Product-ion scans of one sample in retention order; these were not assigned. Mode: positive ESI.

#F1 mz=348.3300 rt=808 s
(348.3262, 100)
(320.3273, 5)
(250.2159, 6)
(223.1916, 5)
(218.8617, 5)
(175.1427, 5)
(166.1225, 5)
(165.0544, 5)
(140.1083, 12)
(138.0898, 8)
(135.0811, 4)
(79.0566, 5)

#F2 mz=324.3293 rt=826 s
(324.3245, 100)
(281.9868, 5)
(261.9021, 6)
(238.8815, 10)
(233.8995, 13)
(229.8904, 5)
(228.8867, 6)
(119.0881, 7)
(86.0948, 8)

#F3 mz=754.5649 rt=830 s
(754.5588, 80)
(751.5629, 4)
(679.5250, 7)
(516.2854, 4)
(508.1989, 5)
(454.3095, 6)
(436.2833, 5)
(342.2800, 5)
(331.2650, 5)
(291.2169, 4)
(245.1497, 4)
(201.1550, 5)
(184.0739, 100)

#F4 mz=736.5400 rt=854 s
(736.5342, 100)
(623.5114, 5)
(599.4746, 6)
(325.1299, 6)
(313.1472, 6)
(303.2310, 5)
(237.1065, 6)
(236.1584, 6)
(214.1695, 5)
(191.0307, 5)
(189.0565, 6)
(184.0730, 13)
(134.9818, 6)
(95.0832, 5)

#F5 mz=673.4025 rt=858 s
(642.3863, 5)
(641.3754, 7)
(355.2703, 6)
(334.0815, 8)
(320.0701, 5)
(316.0761, 10)
(309.2976, 13)
(308.2937, 100)
(290.0403, 5)
(260.0519, 4)
(208.0574, 4)
(184.0722, 15)
(176.0388, 4)
(147.1191, 5)

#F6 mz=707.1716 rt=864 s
(707.1633, 100)
(705.4518, 9)
(598.4875, 25)
(597.4889, 50)
(575.5011, 28)
(357.0679, 17)
(355.0742, 15)
(337.2702, 11)
(300.0674, 11)
(285.0063, 15)
(263.1228, 10)
(184.8925, 10)
(169.0304, 13)
(134.9827, 35)

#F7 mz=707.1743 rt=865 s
(707.1702, 100)
(597.4899, 12)
(575.5056, 6)
(361.0259, 7)
(360.0287, 5)
(357.0692, 14)
(355.0721, 7)
(301.0618, 5)
(299.0619, 5)
(287.0087, 5)
(225.0636, 5)
(225.0501, 5)
(223.0661, 5)
(134.9844, 7)

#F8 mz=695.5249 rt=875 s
(695.5214, 100)
(396.2648, 2)
(395.2601, 3)
(361.3076, 1)
(351.3208, 1)
(337.2352, 1)
(323.2541, 3)
(215.0151, 1)
(201.0208, 1)
(191.9053, 1)
(183.0453, 1)
(147.1134, 1)
(145.1232, 1)
(111.1142, 2)

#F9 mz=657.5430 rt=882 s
(358.2805, 26)
(357.2803, 100)
(262.1897, 9)
(261.1851, 25)
(249.1778, 7)
(247.1705, 12)
(243.2077, 15)
(215.1796, 15)
(209.1549, 7)
(203.1806, 13)
(201.1666, 12)
(147.1176, 12)
(135.1192, 12)
(125.0939, 10)

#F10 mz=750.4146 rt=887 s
(750.4202, 4)
(712.3842, 11)
(712.3281, 5)
(711.3794, 42)
(710.3877, 36)
(709.3796, 100)
(709.2685, 4)
(693.3489, 3)
(576.5081, 6)
(422.2950, 3)
(342.2783, 4)
(313.2753, 4)
(184.0734, 4)
(97.0683, 3)

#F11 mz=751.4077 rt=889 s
(749.5782, 3)
(712.3842, 11)
(711.3779, 49)
(710.3815, 42)
(709.3799, 100)
(709.2344, 4)
(709.1793, 3)
(343.2810, 3)
(342.2782, 4)
(335.2552, 2)
(325.2028, 4)
(287.2049, 3)
(197.0927, 2)
(91.0499, 3)

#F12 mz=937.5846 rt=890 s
(937.5816, 100)
(731.3086, 4)
(718.5301, 4)
(682.3564, 4)
(681.3458, 16)
(660.3607, 4)
(659.3558, 5)
(519.3128, 4)
(365.0936, 5)
(321.2382, 4)
(313.2727, 4)
(284.8120, 4)
(267.1205, 4)
(183.1017, 4)

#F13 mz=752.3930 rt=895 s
(714.4001, 2)
(713.3862, 6)
(712.3788, 23)
(711.3835, 57)
(710.3863, 38)
(709.3822, 100)
(695.3447, 2)
(615.5204, 2)
(342.7686, 3)
(342.2769, 3)
(325.2070, 2)
(215.0431, 2)
(157.0681, 2)
(123.0399, 2)

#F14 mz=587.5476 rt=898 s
(587.5483, 100)
(558.0168, 33)
(475.9913, 11)
(455.9955, 5)
(412.9774, 4)
(393.8952, 4)
(347.2943, 4)
(288.9212, 5)
(255.1040, 4)
(248.9115, 4)
(233.0589, 4)
(190.8957, 4)
(154.9930, 4)
(123.0434, 4)

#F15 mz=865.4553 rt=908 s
(819.4519, 3)
(720.5408, 3)
(699.5446, 15)
(698.5386, 45)
(697.5378, 100)
(697.4402, 7)
(697.3728, 3)
(687.4395, 3)
(509.0595, 3)
(451.3015, 3)
(323.2558, 3)
(239.1286, 3)
(225.0340, 3)
(108.0884, 3)

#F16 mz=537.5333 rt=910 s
(311.3168, 2)
(300.3110, 2)
(299.3038, 13)
(284.2707, 2)
(283.2813, 21)
(283.2387, 2)
(282.2809, 100)
(282.2292, 2)
(281.2940, 15)
(256.2635, 2)
(254.2362, 2)
(249.1423, 2)
(177.1632, 2)
(151.0687, 1)

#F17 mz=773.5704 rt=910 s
(773.5707, 100)
(606.4022, 4)
(495.2831, 3)
(438.1639, 3)
(416.2863, 5)
(415.2790, 13)
(358.2806, 6)
(347.2616, 4)
(261.1952, 3)
(194.9968, 3)
(184.0717, 14)
(182.1265, 3)
(181.0876, 3)
(115.0741, 3)

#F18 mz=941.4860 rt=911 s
(896.5095, 6)
(896.4792, 5)
(895.4688, 11)
(812.5099, 4)
(775.5746, 28)
(775.4847, 5)
(774.5667, 53)
(774.4633, 4)
(773.5715, 100)
(773.4890, 8)
(490.8891, 4)
(415.2863, 9)
(235.0993, 4)
(181.0132, 5)

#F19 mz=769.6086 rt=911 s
(606.4177, 8)
(361.3020, 10)
(360.2903, 9)
(359.2954, 36)
(358.2859, 26)
(357.2801, 100)
(341.2796, 10)
(243.1756, 9)
(201.1591, 8)
(195.1400, 8)
(189.1672, 12)
(184.0729, 71)
(177.1685, 9)
(175.1340, 12)

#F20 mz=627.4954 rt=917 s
(625.0374, 39)
(624.0347, 100)
(622.0383, 9)
(542.0133, 29)
(478.0072, 15)
(395.9872, 9)
(381.2712, 13)
(295.2437, 9)
(294.2415, 19)
(266.2439, 23)
(238.2274, 14)
(237.2237, 35)
(145.0595, 20)
(111.1179, 9)

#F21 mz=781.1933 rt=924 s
(781.1852, 100)
(372.1010, 12)
(361.0246, 13)
(359.0265, 17)
(358.0695, 10)
(357.0705, 34)
(356.0700, 18)
(355.0687, 32)
(301.0606, 12)
(299.0642, 13)
(285.0107, 12)
(224.0624, 11)
(223.0647, 12)
(184.0737, 39)

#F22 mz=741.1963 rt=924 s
(415.0378, 16)
(360.0331, 13)
(359.0305, 58)
(355.0697, 18)
(344.9792, 14)
(341.0186, 17)
(301.0577, 14)
(300.0650, 28)
(299.0609, 100)
(281.0528, 27)
(239.0962, 31)
(225.0405, 28)
(167.0561, 49)
(149.0437, 20)

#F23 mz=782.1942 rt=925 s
(782.1854, 100)
(361.0283, 9)
(360.0334, 7)
(359.0281, 6)
(358.0655, 8)
(357.0673, 15)
(356.0663, 13)
(355.0719, 11)
(302.0631, 7)
(301.0592, 9)
(300.0627, 7)
(299.0600, 10)
(223.0607, 8)
(184.0742, 28)

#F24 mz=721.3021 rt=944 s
(664.4570, 10)
(663.4575, 32)
(609.3849, 7)
(608.4004, 31)
(607.3886, 82)
(595.4836, 7)
(554.3851, 28)
(553.3873, 68)
(552.3325, 26)
(551.3270, 88)
(496.2677, 33)
(495.2646, 100)
(439.1980, 14)
(255.2070, 8)

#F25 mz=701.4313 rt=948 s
(701.4346, 100)
(593.4409, 8)
(576.5110, 6)
(575.5010, 8)
(574.4995, 8)
(573.4905, 8)
(571.4714, 5)
(313.2707, 5)
(279.2172, 4)
(183.0497, 5)
(169.0258, 12)
(155.0169, 5)
(135.1191, 5)
(109.0994, 5)

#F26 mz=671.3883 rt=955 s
(671.3818, 100)
(669.5375, 7)
(414.2940, 14)
(355.0763, 7)
(339.2730, 7)
(335.2890, 5)
(322.2687, 6)
(300.0627, 6)
(272.0514, 6)
(236.9915, 6)
(235.1330, 7)
(229.1973, 9)
(158.0781, 7)
(109.0656, 5)

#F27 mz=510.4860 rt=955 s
(505.1609, 4)
(444.8423, 3)
(282.2790, 13)
(265.2697, 9)
(264.2680, 61)
(256.2628, 8)
(254.2493, 21)
(252.2739, 6)
(249.0796, 4)
(237.2370, 15)
(236.2377, 100)
(224.2353, 13)
(193.0828, 3)
(123.0751, 5)

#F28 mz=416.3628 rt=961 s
(416.3651, 12)
(262.1882, 3)
(205.1232, 5)
(191.1051, 21)
(177.0947, 5)
(164.0844, 5)
(152.0822, 19)
(151.0764, 100)
(150.0669, 20)
(137.0930, 4)
(137.0536, 3)
(123.0814, 9)
(119.0860, 12)
(91.0542, 4)

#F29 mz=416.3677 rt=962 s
(416.3631, 14)
(205.1196, 4)
(192.1090, 3)
(191.1058, 24)
(177.0911, 5)
(164.0843, 2)
(163.0791, 3)
(152.0804, 13)
(151.0753, 100)
(150.0677, 20)
(137.0593, 2)
(135.0810, 2)
(123.0803, 6)
(122.0738, 3)

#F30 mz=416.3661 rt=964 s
(416.3636, 14)
(205.1232, 3)
(192.1098, 3)
(191.1067, 26)
(177.0911, 7)
(164.0830, 3)
(163.0762, 2)
(152.0802, 14)
(151.0753, 100)
(150.0673, 20)
(135.0806, 2)
(123.0794, 4)
(122.0716, 3)
(107.0494, 2)

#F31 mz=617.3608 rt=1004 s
(615.5859, 84)
(558.0179, 50)
(540.0061, 100)
(477.9878, 40)
(475.9878, 41)
(455.9910, 30)
(413.9854, 28)
(393.9709, 39)
(351.9569, 34)
(351.1268, 34)
(333.9583, 24)
(220.1748, 24)
(219.1751, 98)
(163.1199, 23)

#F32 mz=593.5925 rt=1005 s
(593.5934, 4)
(531.4698, 3)
(338.3450, 5)
(328.3422, 9)
(327.3379, 24)
(323.1380, 3)
(312.3168, 6)
(311.3140, 17)
(310.3110, 100)
(309.3254, 21)
(205.0812, 3)
(176.9949, 3)
(107.0843, 4)
(95.0863, 7)

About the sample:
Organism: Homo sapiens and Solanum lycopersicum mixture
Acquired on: maXis
Preparation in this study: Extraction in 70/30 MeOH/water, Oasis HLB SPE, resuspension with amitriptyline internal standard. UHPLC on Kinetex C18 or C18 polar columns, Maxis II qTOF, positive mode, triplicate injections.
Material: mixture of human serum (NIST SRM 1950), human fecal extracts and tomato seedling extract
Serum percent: 50
Extract: 70/30 methanol/water, SPE Oasis HLB
Data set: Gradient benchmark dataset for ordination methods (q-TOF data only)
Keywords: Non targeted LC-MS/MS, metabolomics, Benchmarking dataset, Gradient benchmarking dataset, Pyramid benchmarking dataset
